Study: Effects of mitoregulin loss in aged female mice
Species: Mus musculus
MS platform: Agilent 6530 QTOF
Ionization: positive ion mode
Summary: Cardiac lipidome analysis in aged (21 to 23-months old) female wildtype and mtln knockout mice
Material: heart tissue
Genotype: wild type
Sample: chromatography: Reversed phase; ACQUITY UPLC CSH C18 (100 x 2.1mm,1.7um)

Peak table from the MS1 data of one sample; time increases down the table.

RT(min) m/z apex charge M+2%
12.70 1226.907 2.1e3 1 39
12.70 958.782 1.8e3 - -
12.71 1502.006 7.8e3 1 41
12.71 326.254 1.6e3 - -
12.73 1523.999 3.4e3 1 49
12.74 956.774 3.0e3 1 -
12.75 924.748 5.5e3 - -
12.75 1018.730 2.4e3 - -
12.76 1038.850 1.2e4 1 -
12.76 989.702 1.0e4 1 -
12.76 1052.864 9.9e3 1 -
12.76 1046.821 6.8e3 1 38
12.76 982.794 2.9e3 1 40
12.76 766.691 2.2e3 1 -
12.77 1545.052 5.1e3 1 62
12.77 1050.848 2.3e3 - -
12.77 1051.817 1.9e3 - -
12.77 912.789 1.8e3 - -
12.77 940.818 1.7e3 - -
12.79 1040.863 1.3e4 1 31
12.79 1064.866 1.0e4 1 49
12.79 1054.880 9.6e3 1 -
12.79 1078.881 7.1e3 1 -
12.79 897.769 4.2e3 - -
12.80 768.667 1.3e4 1 20
12.80 1015.718 1.1e4 1 43
12.81 991.716 1.2e4 1 -
12.81 873.698 5.0e3 1 29
12.81 305.157 2.1e3 - -
12.82 792.707 9.6e3 1 19
12.82 862.781 3.8e3 - -
12.82 797.664 2.9e3 1 20
12.82 876.799 2.4e3 1 35
12.82 1057.849 2.1e3 - -
12.82 813.652 1.7e3 - -
12.83 911.718 2.7e3 - -
12.83 241.220 1.8e3 - -
12.84 823.676 7.3e3 1 19
12.84 227.206 2.1e3 - -
12.86 906.755 8.6e3 1 -
12.87 888.796 9.2e3 1 24
12.87 902.813 6.6e3 1 22
12.89 967.712 2.6e4 - -
12.89 941.698 2.3e4 1 30
12.89 937.735 2.4e3 - -
12.90 1003.845 7.1e3 - -
12.92 932.769 1.5e4 1 -
12.92 962.822 2.4e3 - -
12.92 663.452 2.1e3 - -
12.92 1419.000 2.0e3 1 36
12.94 849.694 2.0e4 1 18
12.94 865.667 6.3e3 1 23
12.94 982.824 2.5e3 - -
12.95 928.830 2.6e4 1 20
12.95 913.772 3.6e3 - -
12.95 917.810 2.6e3 - -
12.95 1449.973 1.8e3 1 -
12.96 950.759 9.2e3 - -
12.96 1017.723 5.7e3 1 46
12.96 1427.989 4.0e3 1 43
12.96 893.793 2.3e3 - -
12.96 984.799 2.2e3 1 65
12.97 1445.017 1.8e4 1 42
12.97 1001.759 1.6e4 - -
12.97 1475.993 1.1e4 1 54
12.97 1066.879 1.1e4 1 33
12.97 1002.778 1.1e4 - -
12.97 1014.847 1.1e4 1 -
12.97 991.716 9.0e3 1 59
12.97 958.793 5.0e3 1 37
12.97 965.700 4.7e3 1 -
12.97 856.738 4.6e3 1 -
12.97 705.584 3.5e3 1 -
12.97 1046.818 3.3e3 1 -
12.97 1026.842 3.2e3 - -
12.97 1053.859 1.8e3 - -
12.97 1460.008 1.8e3 1 44
12.99 876.714 2.5e4 1 8
12.99 1040.864 2.0e4 1 -
12.99 770.706 1.8e4 1 19
12.99 1054.878 1.3e4 1 54
12.99 891.684 1.3e4 1 28
12.99 784.722 8.3e3 1 18
12.99 1080.892 8.1e3 1 33
12.99 1048.831 3.6e3 - -
12.99 648.461 3.4e3 - -
12.99 683.602 2.7e3 - -
12.99 684.605 1.9e3 - -
13.00 1044.869 2.3e3 - -
13.00 703.624 1.9e3 - -
13.00 756.681 1.8e3 1 -
13.01 943.838 5.0e3 - -
13.02 956.847 1.2e4 1 -
13.02 1042.866 1.2e4 - -
13.02 1056.876 8.7e3 1 22
13.02 1503.011 2.8e3 1 47
13.03 1498.033 2.4e4 1 18
13.03 300.201 6.7e3 - -
13.05 1497.040 2.5e4 1 48
13.05 1022.812 1.2e4 1 -
13.05 938.804 9.4e3 1 -
13.05 1480.019 5.3e3 1 55
13.05 750.551 4.6e3 - -
13.05 344.228 4.3e3 - -
13.05 240.150 2.2e3 - -
13.06 926.799 1.3e4 - -
13.06 256.176 4.4e3 - -
13.06 915.687 2.5e3 1 -
13.06 886.754 2.4e3 - -
13.06 1501.999 2.2e3 - -
13.07 964.827 1.8e4 - -
13.07 904.746 7.3e3 - -
13.07 778.602 4.8e3 2 -
13.07 984.856 4.2e3 - -
13.07 330.334 2.1e3 - -
13.07 905.790 1.9e3 - -
13.07 1064.791 1.7e3 1 -
13.07 1522.026 1.6e3 - -
13.08 978.841 2.5e4 1 -
13.08 288.290 1.5e4 - -
13.08 879.742 2.0e3 - -
13.08 986.704 1.8e3 - -
13.09 283.175 4.9e3 - -
13.09 240.153 2.2e3 - -
13.12 806.720 2.3e3 1 24
13.12 409.381 1.9e3 1 -
13.13 239.148 1.4e4 - -
13.13 637.018 9.9e3 2 -
13.14 941.699 2.1e4 1 -
13.14 1273.021 4.0e3 1 38
13.14 930.821 4.0e3 1 -
13.14 369.351 2.3e3 - -
13.15 977.825 1.1e4 - -
13.15 688.601 6.4e3 1 15
13.15 832.739 5.7e3 1 -
13.15 1521.043 2.1e3 1 -
13.16 1002.846 2.1e4 1 -
13.16 988.821 3.2e3 - -
13.18 1048.833 4.6e3 1 -
13.18 1082.907 4.1e3 - -
13.18 1034.885 2.6e3 - -
13.18 284.177 1.6e3 - -
13.19 1028.862 6.9e3 1 -
13.19 1068.891 5.7e3 1 -
13.19 824.763 2.4e3 1 27
13.19 1228.922 2.2e3 1 41
13.20 975.815 2.1e4 - -
13.20 866.740 4.7e3 1 -
13.20 1020.744 2.5e3 1 -
13.20 1485.051 1.8e3 1 49
13.21 960.802 3.5e3 - -
13.21 945.740 3.3e3 - -
13.21 1010.849 1.7e3 - -
13.22 764.572 6.0e3 - -
13.22 478.388 2.9e3 1 -
13.24 928.763 2.1e4 - -
13.24 989.849 1.9e4 - -
13.25 804.784 1.6e3 1 -
13.26 495.430 1.1e4 2 -
13.26 863.713 3.5e3 - -
13.26 984.802 2.4e3 1 -
13.26 1045.887 1.8e3 - -
13.27 1042.879 1.7e4 1 -
13.27 1056.895 1.3e4 1 28
13.27 993.732 9.5e3 1 43
13.27 889.728 8.5e3 1 -
13.27 331.161 5.9e3 1 -
13.27 225.210 3.5e3 - -
13.27 914.813 3.2e3 - -
13.27 891.712 2.8e3 1 -
13.27 984.815 2.8e3 1 -
13.27 905.708 2.7e3 - -
13.27 919.715 1.9e3 - -
13.27 849.701 1.7e3 - -
13.28 1026.840 3.4e3 - -
13.28 211.193 2.3e3 - -
13.28 1138.878 1.8e3 1 -
13.28 305.159 1.7e3 - -
13.31 768.702 3.3e3 - -
13.31 838.779 1.7e3 1 -
13.32 901.720 2.1e4 - -
13.32 794.717 1.7e4 - -
13.32 882.749 5.9e3 1 -
13.32 806.567 3.1e3 - -
13.32 796.720 2.9e3 1 -
13.32 751.561 2.8e3 - -
13.32 663.451 2.0e3 - -
13.32 835.600 1.9e3 - -
13.33 1449.029 7.0e3 1 12
13.33 1429.995 4.1e3 1 43
13.33 1452.983 1.8e3 - -
13.34 909.767 1.9e4 - -
13.34 864.793 6.4e3 1 -
13.34 1421.012 5.0e3 1 45
13.35 943.712 2.7e4 1 31
13.35 969.726 2.3e4 1 31
13.35 978.839 2.3e4 - -
13.35 910.778 2.1e4 1 25
13.35 369.349 6.4e3 1 -
13.35 1043.876 5.7e3 - -
